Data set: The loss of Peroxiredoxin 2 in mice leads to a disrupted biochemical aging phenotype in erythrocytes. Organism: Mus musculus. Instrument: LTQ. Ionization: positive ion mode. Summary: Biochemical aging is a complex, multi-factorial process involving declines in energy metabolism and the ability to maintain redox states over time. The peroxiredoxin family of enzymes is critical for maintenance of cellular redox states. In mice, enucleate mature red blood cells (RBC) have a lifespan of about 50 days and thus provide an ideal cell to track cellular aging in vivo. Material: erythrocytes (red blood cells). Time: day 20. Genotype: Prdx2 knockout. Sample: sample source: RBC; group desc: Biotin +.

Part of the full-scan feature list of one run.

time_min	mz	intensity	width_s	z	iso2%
5.24	258.1	1.0e5	2	-	-
5.24	243.2	9.7e4	2	-	-
5.24	292.1	8.1e4	2	-	-
5.24	784.4	6.4e4	18	-	-
5.24	368.3	6.3e4	7	-	-
5.25	660.2	7.4e4	2	1	18
5.25	365.3	6.4e4	2	-	-
5.26	774.4	1.5e5	2	1	27
5.26	806.6	6.2e4	3	1	-
5.27	272.1	9.0e4	3	-	-
5.27	366.4	7.8e4	5	-	-
5.28	322.4	2.7e5	2	-	-
5.28	372.1	1.3e5	2	1	20
5.28	810.4	1.0e5	14	-	-
5.28	344.3	8.3e4	2	-	-
5.28	329.9	6.8e5	2	1	7
5.28	335.2	2.3e5	2	1	-
5.28	313.1	2.2e5	2	1	-
5.28	329.3	1.9e5	2	-	-
5.28	752.5	7.2e4	2	-	-
5.29	290.1	9.8e4	2	-	-
5.29	227.2	6.7e4	5	-	-
5.29	279.1	7.2e5	2	1	-
5.29	301.2	1.6e5	2	-	-
5.29	338.0	1.3e5	2	1	-
5.29	481.7	9.7e4	3	-	-
5.29	718.9	7.5e4	2	-	-
5.29	295.3	7.2e4	2	-	-
5.30	440.0	1.7e5	3	-	-
5.30	857.8	1.4e5	3	-	-
5.30	866.7	1.2e5	4	1	-
5.30	273.3	8.0e4	4	-	-
5.30	835.2	7.9e4	6	-	-
5.31	423.1	5.1e5	4	1	-
5.31	257.1	2.3e5	2	-	-
5.31	399.2	1.9e5	2	-	-
5.31	854.0	1.3e5	2	-	-
5.31	311.3	1.2e5	2	1	-
5.31	305.9	8.7e4	2	-	-
5.31	386.2	8.4e4	3	-	-
5.31	728.9	7.4e4	3	1	-
5.31	458.1	6.9e4	2	-	-
5.31	274.1	3.5e5	2	1	-
5.31	863.0	3.1e5	3	1	21
5.31	435.0	2.6e5	3	-	-
5.31	857.3	1.9e5	2	-	-
5.31	445.3	1.7e5	5	1	-
5.31	418.5	1.2e5	5	-	-
5.31	867.1	9.2e4	4	1	-
5.31	829.2	7.3e4	5	-	-
5.32	858.9	6.3e5	3	1	18
5.32	853.3	4.0e5	3	1	23
5.32	856.5	1.1e5	5	-	-
5.32	422.4	9.7e4	3	-	-
5.32	482.0	9.2e4	3	1	-
5.32	836.1	7.2e4	7	-	-
5.32	200.2	7.0e4	7	-	-
5.33	419.1	1.3e6	4	1	9
5.33	435.7	4.1e5	4	1	14
5.33	441.3	3.3e5	5	1	-
5.33	477.9	2.4e5	5	1	14
5.33	852.2	1.2e5	2	-	-
5.34	434.5	1.8e5	2	-	-
5.35	476.1	1.8e5	3	-	-
5.35	376.0	1.5e5	2	-	-
5.35	381.3	9.0e4	3	-	-
5.35	400.2	4.8e5	2	-	-
5.35	405.3	1.5e5	2	1	-
5.35	756.3	6.3e4	2	1	-
5.36	401.3	2.1e5	4	1	21
5.36	290.1	1.5e5	2	1	-
5.36	399.5	9.9e4	2	-	-
5.36	396.2	6.0e5	3	1	-
5.36	550.7	1.9e5	2	1	-
5.36	394.5	1.6e5	7	-	-
5.36	344.2	1.0e5	2	-	-
5.36	130.2	7.9e4	26	-	-
5.36	300.2	7.1e4	7	-	-
5.36	668.3	5.9e4	3	1	-
5.37	380.1	1.9e5	2	-	-
5.37	288.1	9.9e4	2	-	-
5.37	382.2	8.2e4	4	-	-
5.37	302.1	6.8e4	2	-	-
5.37	385.3	6.2e4	8	-	-
5.38	520.2	2.8e5	2	1	16
5.38	304.1	2.6e5	2	1	-
5.38	411.3	1.1e5	25	-	-
5.39	742.5	1.2e5	6	1	-
5.39	833.5	9.5e4	10	-	-
5.40	214.3	2.5e5	2	1	-
5.40	790.5	9.9e4	7	-	-
5.40	348.1	7.5e4	2	-	-
5.42	472.1	4.1e5	2	1	8
5.42	380.2	1.8e5	2	-	-
5.42	477.4	1.3e5	2	-	-
5.42	400.2	8.9e4	2	-	-
5.42	410.3	7.1e4	16	-	-
5.42	548.3	2.0e5	2	1	-
5.42	811.5	1.5e5	11	-	-
5.42	568.4	8.5e4	2	1	-
